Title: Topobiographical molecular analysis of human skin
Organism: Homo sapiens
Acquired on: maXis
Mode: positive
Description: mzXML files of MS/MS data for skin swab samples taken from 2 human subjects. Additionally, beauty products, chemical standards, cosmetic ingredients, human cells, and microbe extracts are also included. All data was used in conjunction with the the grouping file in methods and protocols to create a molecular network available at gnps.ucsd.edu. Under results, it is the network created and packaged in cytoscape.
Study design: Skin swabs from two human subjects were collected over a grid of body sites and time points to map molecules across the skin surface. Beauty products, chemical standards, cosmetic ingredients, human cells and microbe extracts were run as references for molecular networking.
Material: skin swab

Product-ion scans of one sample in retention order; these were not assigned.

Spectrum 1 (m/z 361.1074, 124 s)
(163.0738 100); (105.0330 47); (181.0483 45); (325.0912 28); (164.0782 21); (343.0991 16); (182.0514 15); (153.0521 9); (199.0567 9); (155.0664 8); (106.0356 7); (180.9839 7); (233.0450 7); (108.0194 6)

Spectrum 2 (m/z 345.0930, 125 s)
(163.0743 100); (105.0332 46); (193.0499 46); (164.0766 22); (123.0434 17); (165.0533 15); (327.0873 11); (119.0510 10); (345.0962 8); (147.0425 8); (194.0527 8); (195.0696 7); (109.0290 6); (300.0968 6)

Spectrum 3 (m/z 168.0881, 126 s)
(149.1163 100); (168.0894 75); (131.1074 29); (117.0908 27); (150.1192 16); (151.1219 6); (132.1090 6); (112.0443 5); (118.0938 4); (141.0534 4); (148.0455 4); (132.0573 4); (147.0288 4); (148.0745 4)

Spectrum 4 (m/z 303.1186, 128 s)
(137.0588 100); (122.0338 22); (138.0614 20); (273.1072 11); (94.0404 9); (181.0638 5); (284.1719 5); (107.0449 4); (152.0576 4); (253.0813 4); (153.0698 3); (241.0829 3); (165.0729 3); (267.1446 3)

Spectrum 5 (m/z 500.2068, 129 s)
(137.0587 100); (303.1229 25); (285.1116 16); (304.1250 11); (195.0341 9); (195.0814 8); (410.1743 8); (269.1048 8); (258.1004 8); (123.0412 7); (274.1319 7); (356.0997 7); (138.0655 7); (191.1059 7)

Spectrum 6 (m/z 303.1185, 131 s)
(137.0594 100); (122.0352 25); (138.0637 19); (94.0411 16); (153.0657 11); (149.0557 10); (273.1120 10); (152.0612 9); (285.2809 7); (271.0936 7); (247.1025 6); (143.1064 6); (107.0512 6); (159.0710 6)

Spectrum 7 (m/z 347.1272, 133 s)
(185.0787 100); (127.0384 48); (125.0597 23); (139.0373 23); (186.0835 21); (153.0534 20); (154.0583 16); (110.0339 12); (103.0363 11); (123.0436 11); (111.0409 8); (317.1086 7); (170.0577 6); (95.0086 5)

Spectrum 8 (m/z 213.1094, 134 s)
(167.0694 100); (163.0745 39); (195.1007 24); (181.0852 19); (149.0563 17); (107.0491 15); (135.0814 11); (180.0743 10); (123.0441 10); (105.0330 9); (115.0526 9); (196.1058 9); (168.0727 8); (95.0506 8)

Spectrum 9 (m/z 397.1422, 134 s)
(397.1454 100); (209.0770 49); (167.0677 10); (235.1032 9); (97.0229 7); (235.0676 7); (283.0943 7); (285.1787 7); (225.1102 6); (227.2121 6); (312.1786 6); (125.0587 6); (147.0384 6); (210.0792 6)

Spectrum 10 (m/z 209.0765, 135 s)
(209.0784 100); (194.0555 45); (149.0584 21); (178.0619 15); (105.0328 9); (179.0370 9); (181.0823 8); (107.0503 8); (151.0718 8); (169.1213 7); (149.0973 7); (163.1086 7); (163.0345 6); (166.0631 6)

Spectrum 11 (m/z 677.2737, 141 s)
(365.1332 100); (291.0835 99); (337.1041 90); (139.0368 56); (366.1350 30); (140.0389 25); (292.0895 24); (147.0432 22); (123.0441 22); (225.1488 22); (338.1041 16); (293.0933 14); (409.1843 12); (105.0305 12)

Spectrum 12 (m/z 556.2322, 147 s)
(347.1467 100); (348.1497 21); (167.0676 15); (149.0606 10); (181.0841 9); (329.1363 7); (463.1830 5); (161.0933 5); (180.0802 5); (223.0742 5); (241.0860 5); (401.0728 5); (349.1509 5); (363.1346 5)

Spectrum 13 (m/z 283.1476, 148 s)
(283.1501 100); (281.1335 19); (265.1411 11); (163.0722 6); (247.1362 5); (281.0956 5); (137.0944 4); (208.0670 4); (251.0918 4); (276.0569 4); (123.0424 3); (212.0694 3); (265.0564 3); (121.0997 3)

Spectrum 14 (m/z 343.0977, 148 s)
(163.0751 100); (105.0325 52); (181.0484 29); (322.1025 10); (164.0792 8); (106.0346 7); (313.1278 6); (207.0731 6); (313.0891 6); (207.1452 6); (108.0202 5); (181.0882 5); (245.0320 5); (299.1416 5)

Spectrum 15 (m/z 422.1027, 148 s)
(422.1071 100); (268.0819 36); (250.0704 34); (124.0386 34); (404.0921 15); (269.0845 14); (137.0219 11); (365.1359 9); (192.0747 9); (187.1171 8); (216.1451 8); (264.0961 8); (283.0508 8); (316.0794 8)

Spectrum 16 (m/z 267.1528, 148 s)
(265.1421 100); (193.0841 52); (249.1106 35); (267.1518 26); (111.0427 21); (189.0891 18); (187.1093 18); (211.1127 18); (175.0726 17); (159.0811 16); (159.1178 16); (105.0688 15); (155.1040 15); (247.1331 15)

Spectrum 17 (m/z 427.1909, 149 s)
(265.1422 100); (184.0748 27); (266.1441 16); (366.1307 15); (217.1168 13); (171.1164 12); (425.1250 12); (343.1195 12); (163.1060 11); (143.0876 11); (250.0683 11); (277.0358 10); (167.1075 10); (236.1359 10)

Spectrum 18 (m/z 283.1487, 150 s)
(283.1523 100); (281.1343 35); (265.1400 13); (251.0884 10); (111.0855 8); (266.0774 8); (149.0609 8); (240.1397 8); (95.0910 7); (121.0648 7); (139.0850 7); (193.1952 7); (209.0664 7); (264.7430 7)

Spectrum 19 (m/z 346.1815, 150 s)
(107.0484 100); (149.0965 51); (193.0603 31); (173.0590 25); (275.1266 25); (105.0332 24); (163.0715 23); (109.0235 17); (164.0795 16); (145.0501 16); (293.1325 14); (215.1076 12); (244.0902 12); (110.9829 11)

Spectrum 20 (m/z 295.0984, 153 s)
(257.2505 100); (277.0849 60); (184.0621 57); (134.0476 55); (225.0875 55); (117.0495 53); (129.0680 53); (136.1185 53); (204.0659 53); (255.0699 53); (115.0406 51); (130.0705 51); (197.0788 51); (218.0786 51)

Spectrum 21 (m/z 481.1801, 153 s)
(315.1222 100); (137.0595 83); (285.1116 44); (297.1080 28); (133.0486 17); (327.1215 16); (271.0935 15); (194.0788 14); (316.1270 14); (237.0897 13); (252.0766 13); (115.0355 13); (234.0670 12); (153.1223 12)

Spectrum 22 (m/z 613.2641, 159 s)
(289.1627 100); (253.1416 40); (365.1371 21); (267.1567 19); (366.1376 16); (169.1198 15); (217.1241 14); (254.1460 14); (165.1267 14); (193.1225 14); (119.0824 13); (147.0416 13); (121.0637 12); (171.1149 12)

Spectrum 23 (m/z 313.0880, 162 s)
(149.0587 100); (151.0375 100); (105.0316 58); (279.1378 39); (169.0488 31); (152.0404 27); (295.1305 26); (225.0912 24); (145.0444 17); (211.0768 17); (237.0892 16); (311.1153 15); (277.1260 15); (115.0543 12)

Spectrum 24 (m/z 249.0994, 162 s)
(231.1156 100); (187.0763 68); (115.0526 59); (175.0780 55); (215.1284 50); (205.0794 48); (181.0642 44); (157.0615 42); (174.0704 42); (134.9635 39); (156.0621 39); (168.0999 39); (219.0991 39); (128.0593 38)

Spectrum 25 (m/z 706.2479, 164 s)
(365.1351 100); (181.0486 45); (343.1014 37); (366.1396 34); (182.0503 17); (325.0895 15); (153.0541 14); (185.0790 13); (367.1438 13); (527.1780 12); (344.1038 11); (227.0847 9); (706.2390 9); (343.1578 9)

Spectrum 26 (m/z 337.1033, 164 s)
(337.1030 100); (320.1205 5); (227.1821 5); (189.0830 5); (214.0776 5); (284.1925 5); (133.0623 5); (160.1008 5); (201.0150 5); (231.1069 5); (179.0818 4); (186.0877 4); (297.1261 4); (141.0708 4)

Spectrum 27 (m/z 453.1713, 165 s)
(227.0897 100); (181.0476 31); (181.0807 29); (209.0804 22); (173.0784 17); (140.0470 16); (207.0657 16); (182.0544 15); (153.0596 15); (325.0968 13); (199.0618 11); (412.1497 11); (151.0309 10); (167.0661 10)

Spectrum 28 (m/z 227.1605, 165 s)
(207.0643 100); (175.0384 40); (192.0400 14); (208.0683 11); (147.0436 10); (119.0478 9); (176.0415 7); (149.0223 6); (121.0278 3); (123.0807 3); (135.0421 2); (207.0970 2); (117.0358 2); (118.0399 2)

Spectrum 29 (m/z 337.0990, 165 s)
(305.0883 100); (335.1746 77); (335.1454 70); (198.0164 60); (190.0685 57); (239.1238 55); (269.8555 55); (131.0518 53); (165.0503 53); (107.0471 51); (207.1016 51); (145.0945 49); (205.0894 49); (209.0003 49)

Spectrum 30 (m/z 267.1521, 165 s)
(207.0628 100); (265.1032 45); (265.1411 38); (225.0748 23); (249.1124 18); (119.0462 14); (208.0715 13); (175.0374 12); (221.1160 10); (207.0918 9); (129.0701 8); (115.0542 7); (98.9772 7); (217.1194 7)

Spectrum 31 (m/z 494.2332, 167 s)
(297.1473 100); (211.0751 43); (279.1374 37); (315.1577 36); (237.0906 25); (298.1519 25); (261.1206 20); (223.1134 18); (219.0747 18); (280.1386 18); (195.0740 16); (251.1282 15); (299.1521 15); (223.0778 15)

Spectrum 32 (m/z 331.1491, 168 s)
(149.0588 100); (287.1257 71); (151.0734 55); (105.0331 37); (255.0998 35); (285.1082 30); (137.0591 27); (288.1292 24); (313.1407 23); (197.0570 22); (163.0716 20); (253.1199 20); (122.0354 19); (227.1067 18)

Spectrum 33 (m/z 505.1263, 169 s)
(505.1282 100); (502.1090 10); (181.0486 7); (265.0995 6); (261.1055 6); (249.0753 6); (103.0532 5); (195.1729 5); (503.1542 4); (255.0229 4); (146.9997 3); (183.0549 3); (421.0932 3); (151.0415 3)

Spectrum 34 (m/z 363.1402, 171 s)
(163.0736 100); (315.1225 63); (317.1368 54); (189.0905 52); (285.1107 47); (181.0837 41); (283.1325 40); (105.0332 38); (164.0769 32); (343.1547 32); (361.1658 32); (253.0804 30); (200.0589 27); (167.0689 26)

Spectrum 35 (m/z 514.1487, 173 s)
(267.1556 100); (181.0483 76); (343.1030 37); (268.1608 29); (199.0587 13); (325.0905 13); (182.0498 13); (151.0393 10); (153.0522 10); (249.1433 9); (140.0443 8); (177.0559 8); (269.1297 6); (137.0593 6)

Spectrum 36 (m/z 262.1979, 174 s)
(182.1051 100); (227.1611 15); (127.1094 8); (154.0727 7); (143.1022 7); (236.0678 6); (149.0488 5); (209.1486 5); (129.0206 4); (100.9911 4); (219.0854 4); (183.1064 4); (235.0616 4); (175.0636 3)

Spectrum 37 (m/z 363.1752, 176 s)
(137.0568 100); (163.0716 51); (105.0332 50); (282.0897 46); (327.1540 44); (295.1360 32); (122.0356 31); (164.0801 26); (133.0612 24); (185.1127 23); (346.1014 22); (106.0354 18); (193.0417 18); (197.0162 17)

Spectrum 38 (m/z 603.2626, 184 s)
(415.1632 100); (227.0577 58); (245.0673 49); (365.1380 46); (263.0803 26); (417.1406 23); (416.1645 22); (181.0480 20); (209.0804 17); (246.0716 16); (395.1996 15); (265.1027 14); (265.1404 12); (239.0684 11)

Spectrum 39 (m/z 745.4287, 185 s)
(211.1679 100); (373.2196 42); (135.1154 23); (212.1723 19); (109.0998 17); (193.1574 15); (137.0968 10); (374.2232 10); (165.1639 8); (175.1486 7); (123.1146 6); (133.1021 5); (213.1750 5); (121.0995 4)

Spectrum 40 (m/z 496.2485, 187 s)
(281.1526 100); (107.0485 79); (299.1634 44); (317.1745 34); (187.1108 32); (282.1552 25); (133.0642 22); (108.0508 14); (147.0766 12); (181.0494 12); (300.1654 11); (105.0684 11); (161.0914 10); (188.1100 10)

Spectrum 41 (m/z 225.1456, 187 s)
(207.1375 100); (225.1429 22); (208.1391 19); (137.0940 17); (183.1428 17); (151.1102 16); (127.0723 15); (141.9587 15); (135.0780 14); (189.1273 13); (191.1045 13); (191.0000 12); (191.1415 12); (99.0782 10)

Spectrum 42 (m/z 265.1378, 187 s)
(265.1392 100); (209.1147 18); (249.1133 9); (247.0988 8); (191.1061 8); (249.1471 7); (147.0409 7); (199.0053 7); (206.1301 7); (110.0360 6); (126.0613 6); (219.0191 6); (161.0932 6); (173.1221 6)

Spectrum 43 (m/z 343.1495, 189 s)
(163.0753 100); (105.0328 37); (181.0477 23); (164.0797 13); (181.0801 8); (177.0911 8); (307.1902 7); (281.1741 7); (300.0945 6); (325.1060 6); (106.0350 6); (291.0845 6); (185.1154 5); (207.1045 5)

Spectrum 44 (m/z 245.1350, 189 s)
(227.1264 100); (121.1003 71); (185.1149 54); (229.1424 54); (111.1189 51); (135.1163 49); (139.1100 48); (163.1108 44); (209.1174 43); (167.1040 43); (181.1218 41); (183.1376 38); (122.0994 37); (173.1163 33)

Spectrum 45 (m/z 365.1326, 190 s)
(365.1341 100); (363.1764 8); (248.1371 7); (363.1349 5); (270.1184 4); (267.0867 4); (327.2216 4); (167.0726 4); (289.1813 4); (271.0685 3); (149.0589 3); (151.1042 3); (165.1051 3); (301.1045 3)

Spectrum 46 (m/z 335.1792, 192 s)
(335.1817 100); (150.0616 58); (245.1378 30); (149.0566 25); (105.0321 24); (301.1695 23); (333.1732 20); (145.0539 16); (227.1282 15); (127.0722 14); (262.1836 14); (276.0999 14); (297.0748 14); (284.0753 13)

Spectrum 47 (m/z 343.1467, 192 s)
(163.0741 100); (105.0323 42); (137.0590 30); (164.0785 16); (199.0565 9); (181.0479 9); (94.0382 9); (128.0573 8); (311.0869 7); (326.1005 7); (122.0355 7); (305.1696 7); (162.0671 6); (123.0436 6)

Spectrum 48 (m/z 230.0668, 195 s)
(149.0590 100); (211.0956 55); (105.0333 37); (150.0625 23); (212.0970 22); (230.0685 14); (160.9860 8); (151.0668 5); (191.0758 4); (105.0673 4); (95.0473 4); (213.1011 3); (106.0378 3); (113.0934 3)

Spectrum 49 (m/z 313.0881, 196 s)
(149.0581 100); (105.0339 45); (279.1318 19); (109.0269 14); (191.1089 14); (261.1772 13); (311.1818 12); (297.2037 11); (110.9807 10); (213.0958 10); (283.0879 10); (131.0861 10); (151.0388 10); (297.1350 10)

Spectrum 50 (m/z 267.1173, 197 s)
(267.1176 100); (265.1392 16); (245.0440 12); (173.0972 10); (191.1046 10); (231.1370 9); (189.1309 9); (192.0995 8); (250.1467 8); (149.1312 7); (151.0822 7); (180.1103 7); (105.0652 7); (229.0742 7)

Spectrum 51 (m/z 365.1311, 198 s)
(365.1354 100); (309.1978 5); (195.0920 5); (215.0562 5); (167.0721 4); (183.0976 4); (120.0932 4); (363.2156 3); (197.1306 3); (207.0959 3); (251.0657 3); (251.1185 3); (228.0713 3); (137.0594 3)

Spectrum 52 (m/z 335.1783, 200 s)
(335.1832 100); (149.0598 43); (105.0335 30); (319.1891 24); (150.0603 23); (279.1111 19); (128.1120 15); (270.0288 14); (327.1318 14); (163.1288 14); (167.0679 14); (333.1350 14); (124.1245 13); (137.1317 13)

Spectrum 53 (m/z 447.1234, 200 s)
(275.0529 100); (249.0747 86); (357.1325 62); (401.1208 49); (217.0481 44); (117.0681 28); (276.0574 27); (231.0648 27); (325.1045 26); (369.0961 25); (115.0542 20); (194.0739 18); (159.0441 18); (222.0650 18)

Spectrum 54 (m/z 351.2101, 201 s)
(351.2142 100); (349.1984 13); (349.1603 11); (166.0799 8); (201.1313 7); (93.0729 6); (109.0642 6); (211.0891 6); (333.2038 6); (163.1059 6); (300.1152 6); (341.0894 5); (297.1502 5); (320.2249 5)

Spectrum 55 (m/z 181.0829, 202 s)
(105.0329 100); (163.0746 51); (123.0434 24); (106.0363 23); (107.0690 14); (164.0786 12); (133.0990 11); (165.0884 7); (147.1191 7); (101.0950 7); (105.0675 7); (123.0746 7); (125.0220 7); (164.1460 7)

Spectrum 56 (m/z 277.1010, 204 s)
(277.1028 100); (149.0225 14); (232.1688 10); (232.0870 6); (151.0286 5); (97.0641 5); (131.9821 5); (149.1143 5); (199.1456 5); (209.0634 5); (225.0119 5); (275.0868 5); (129.0680 5); (161.0911 5)

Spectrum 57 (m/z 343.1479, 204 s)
(163.0741 100); (105.0330 43); (164.0785 11); (106.0344 10); (107.0874 7); (275.1970 7); (293.2029 7); (288.1657 6); (119.0823 6); (309.1685 6); (341.1445 6); (131.0769 5); (165.0890 5); (204.1028 5)

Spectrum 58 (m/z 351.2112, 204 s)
(351.2122 100); (349.1622 22); (235.0928 14); (307.1332 12); (121.0626 11); (349.1978 10); (289.1274 10); (293.1161 8); (147.0795 8); (191.0592 8); (256.1188 8); (137.0665 8); (241.1327 7); (292.1304 7)

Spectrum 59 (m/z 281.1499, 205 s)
(107.0488 100); (133.0649 87); (187.1115 77); (227.1249 49); (147.0787 43); (149.0212 40); (176.0828 32); (209.1166 27); (223.0912 27); (279.1083 26); (121.0648 22); (145.0618 22); (188.1101 21); (115.0534 19)

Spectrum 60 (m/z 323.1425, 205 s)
(323.1463 100); (229.0868 19); (119.0845 8); (250.0903 7); (107.0519 7); (121.0014 7); (225.0746 7); (278.1116 7); (139.1060 7); (187.1145 7); (105.0694 6); (255.1779 6); (139.0709 6); (229.1162 6)

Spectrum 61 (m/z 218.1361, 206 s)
(201.1120 100); (129.0531 39); (111.0439 22); (202.1146 11); (101.0590 9); (183.1005 5); (184.1039 4); (165.0847 4); (99.0446 4); (203.1184 3); (203.0193 3); (130.9791 2); (197.0972 2); (173.1143 2)

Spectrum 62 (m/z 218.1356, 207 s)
(201.1117 100); (111.0436 25); (129.0537 17); (147.0681 16); (183.1022 15); (125.0588 12); (202.1157 11); (132.0941 9); (186.1177 9); (194.0942 9); (155.0597 8); (145.0731 8); (201.0383 8); (123.0835 8)

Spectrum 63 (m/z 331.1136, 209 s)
(149.0587 100); (105.0321 23); (331.1166 17); (271.0959 16); (150.0650 12); (299.0903 8); (259.1631 8); (242.0658 7); (153.0707 6); (213.0514 6); (275.2033 6); (191.0483 6); (297.2034 5); (182.0419 5)

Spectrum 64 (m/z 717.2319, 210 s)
(181.0491 100); (343.1029 24); (182.0523 14); (344.1082 11); (235.1691 11); (373.1729 9); (153.0543 9); (187.0167 9); (569.3552 9); (156.1063 8); (145.1004 7); (171.0801 7); (374.1787 7); (403.2120 7)

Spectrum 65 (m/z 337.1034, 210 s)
(337.1030 100); (335.1810 26); (287.1332 6); (187.0602 4); (244.0902 4); (123.0505 4); (133.0511 4); (119.0152 3); (119.0847 3); (223.1366 3); (263.1667 3); (123.0130 3); (223.9665 3); (231.1855 3)

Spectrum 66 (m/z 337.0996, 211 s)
(335.1836 100); (163.0707 12); (174.1206 12); (184.0759 12); (225.0213 12); (321.1977 12); (103.0597 11); (182.0826 11); (200.0899 11); (115.0750 11); (142.0789 11); (185.1267 11); (196.0941 11); (227.1288 11)

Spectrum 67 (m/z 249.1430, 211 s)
(249.1441 100); (193.0795 8); (149.0927 7); (173.0613 7); (207.0164 7); (217.0556 7); (117.0713 7); (202.1651 7); (95.0863 7); (171.0361 7); (173.1408 7); (191.1015 7); (247.0865 7); (133.0994 6)

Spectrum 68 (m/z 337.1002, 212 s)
(337.1039 100); (335.1820 35); (335.1498 7); (285.1456 7); (303.1868 5); (180.0412 5); (183.0844 5); (123.0395 4); (120.9752 4); (163.1137 4); (141.0899 4); (186.8564 4); (189.1134 4); (202.1139 4)

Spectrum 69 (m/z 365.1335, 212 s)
(365.1360 100); (195.0983 9); (363.1812 6); (209.0780 3); (125.0589 3); (299.1073 3); (349.2097 2); (184.1404 2); (229.0772 2); (167.1066 2); (345.1778 2); (219.0900 2); (142.0480 2); (151.1020 2)

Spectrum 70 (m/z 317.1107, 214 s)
(149.0587 100); (105.0333 33); (150.0619 20); (300.0639 9); (299.1504 8); (301.1632 7); (281.1704 7); (259.0912 7); (252.8143 6); (149.9848 6); (185.0318 6); (201.1145 6); (257.1254 6); (270.1074 6)

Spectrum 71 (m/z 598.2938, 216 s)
(598.2964 100); (184.0719 40); (307.1581 13); (185.0748 12); (205.0883 11); (124.9971 10); (283.0891 9); (595.3693 9); (518.3032 8); (209.0805 8); (167.0626 7); (315.1115 7); (362.1808 7); (273.1773 7)

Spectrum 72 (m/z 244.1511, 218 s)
(227.1262 100); (209.1161 41); (133.0989 20); (163.1124 17); (210.1175 16); (151.1090 11); (181.1200 11); (121.0974 9); (228.1285 9); (138.9969 8); (176.0483 8); (182.1279 8); (202.1445 8); (95.0453 7)

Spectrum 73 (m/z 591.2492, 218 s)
(365.1337 100); (337.1115 29); (127.1125 14); (412.7592 11); (413.3815 11); (512.0439 11); (589.2548 11); (145.1016 11); (165.0692 11); (307.1439 11); (281.1172 10); (307.8447 10); (139.0004 10); (243.7978 10)

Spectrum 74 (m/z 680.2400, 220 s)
(365.1340 100); (337.1017 49); (366.1341 19); (351.2112 17); (367.1396 16); (338.1071 15); (211.1351 10); (393.2256 9); (337.1949 9); (510.2773 8); (592.3329 8); (367.2080 8); (317.6999 8); (490.4965 8)

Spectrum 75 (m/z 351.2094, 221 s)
(351.2131 100); (349.1952 22); (212.0982 8); (139.0707 7); (179.1056 6); (289.1371 6); (317.2263 6); (193.0953 5); (228.0968 5); (319.0942 5); (183.0994 5); (129.0226 5); (137.1315 5); (142.0808 5)

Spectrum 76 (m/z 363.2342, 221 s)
(163.0740 100); (345.2250 95); (164.0786 62); (217.1422 47); (149.0598 30); (105.0324 28); (106.0359 28); (147.1236 23); (291.1894 22); (309.2036 22); (165.0788 21); (339.1860 21); (301.1767 20); (145.0992 18)

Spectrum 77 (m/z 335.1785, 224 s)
(335.1816 100); (149.0584 59); (150.0618 31); (106.0362 14); (299.1450 14); (246.2293 12); (259.0897 11); (105.0352 11); (207.1048 11); (214.0750 11); (184.0918 10); (189.1161 10); (193.1261 10); (155.1415 10)

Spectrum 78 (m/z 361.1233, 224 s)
(163.0752 100); (105.0316 45); (329.1018 23); (164.0766 17); (106.0360 9); (333.1346 9); (183.0989 7); (198.0632 6); (323.1910 5); (304.1137 5); (199.0672 5); (310.1437 5); (346.1757 5); (151.0384 4)

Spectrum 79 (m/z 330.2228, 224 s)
(149.0585 100); (105.0337 38); (295.1899 28); (209.1173 20); (296.1894 19); (210.1218 17); (150.0611 16); (135.0791 11); (125.0560 11); (167.0690 9); (297.1985 8); (277.1800 8); (152.0566 8); (182.0394 8)

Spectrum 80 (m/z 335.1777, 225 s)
(335.1818 100); (150.0618 38); (149.0582 25); (108.0678 18); (333.1656 18); (225.1133 18); (233.1452 16); (109.0289 15); (105.0327 15); (273.0395 14); (333.2880 14); (97.9888 14); (198.0613 14); (237.0869 14)

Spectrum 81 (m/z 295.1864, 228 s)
(209.1155 100); (277.1790 19); (125.0596 13); (210.1214 12); (127.1073 9); (183.1341 9); (197.1126 9); (257.2455 9); (293.1712 8); (95.0861 7); (277.2135 7); (293.2188 7); (191.1082 7); (163.1119 7)

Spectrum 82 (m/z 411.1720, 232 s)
(217.0822 100); (411.1659 53); (373.2198 23); (374.2216 20); (218.0877 18); (409.2579 11); (139.0779 9); (351.1524 8); (215.1451 8); (308.1975 7); (203.0475 7); (313.1455 7); (321.2005 7); (235.0874 7)

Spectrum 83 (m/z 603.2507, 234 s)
(365.1345 100); (366.1375 23); (261.1083 15); (262.1135 7); (367.1396 6); (367.2148 6); (365.2402 5); (215.0209 4); (399.6564 4); (163.0861 4); (365.1992 4); (601.2792 4); (327.1168 4); (205.0721 3)

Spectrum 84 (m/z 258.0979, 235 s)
(163.0743 100); (239.1269 41); (105.0329 39); (164.0776 20); (258.0999 8); (240.1317 8); (165.0758 5); (241.1293 5); (106.0357 4); (191.0920 4); (242.0376 3); (145.0872 3); (248.1035 3); (225.1474 3)

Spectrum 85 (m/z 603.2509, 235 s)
(365.1354 100); (261.1085 31); (366.1361 16); (257.0612 15); (95.0511 14); (357.2298 11); (172.0954 11); (167.0692 10); (177.0654 10); (309.1204 10); (105.0346 9); (137.0594 9); (357.7147 9); (387.1501 9)

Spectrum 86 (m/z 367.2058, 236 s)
(365.1342 100); (367.2055 26); (365.1949 11); (365.2247 9); (277.2136 5); (351.2073 4); (170.0645 4); (109.0724 4); (303.1986 4); (272.1366 4); (161.1338 4); (147.1155 4); (264.1250 4); (150.1282 4)

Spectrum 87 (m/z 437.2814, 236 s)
(435.2305 100); (435.2677 75); (403.2560 38); (417.2657 35); (298.2030 33); (222.0628 32); (205.0665 31); (336.7044 31); (342.3754 31); (121.0996 30); (91.0565 29); (104.1075 29); (148.0647 29); (284.1085 29)

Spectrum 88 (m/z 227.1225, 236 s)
(227.1237 100); (155.1057 24); (149.0592 21); (209.1531 15); (149.1310 11); (173.1280 10); (207.1358 9); (192.0938 9); (180.0301 8); (125.0297 8); (139.0074 8); (150.0636 8); (193.1220 8); (199.0836 7)

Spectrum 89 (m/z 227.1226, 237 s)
(227.1244 100); (149.0587 13); (95.0840 3); (109.1009 3); (209.1553 3); (127.1079 3); (138.0455 3); (105.0328 2); (186.9863 2); (175.1156 2); (119.0950 2); (135.0810 2); (209.1923 2); (107.0816 2)

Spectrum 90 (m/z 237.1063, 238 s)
(163.0744 100); (105.0320 69); (237.1063 11); (164.0776 9); (106.0356 4); (210.0847 2); (109.0598 2); (220.1372 2); (135.0394 2); (91.0592 2); (93.0689 2); (118.9367 2); (123.0435 2); (126.0387 2)

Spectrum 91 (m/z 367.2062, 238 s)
(365.1350 100); (367.2079 18); (163.0711 11); (258.1003 11); (243.0981 9); (365.2001 8); (235.0154 7); (352.2007 6); (189.1237 6); (251.0954 6); (268.1302 6); (295.0800 6); (309.0770 6); (97.0247 6)
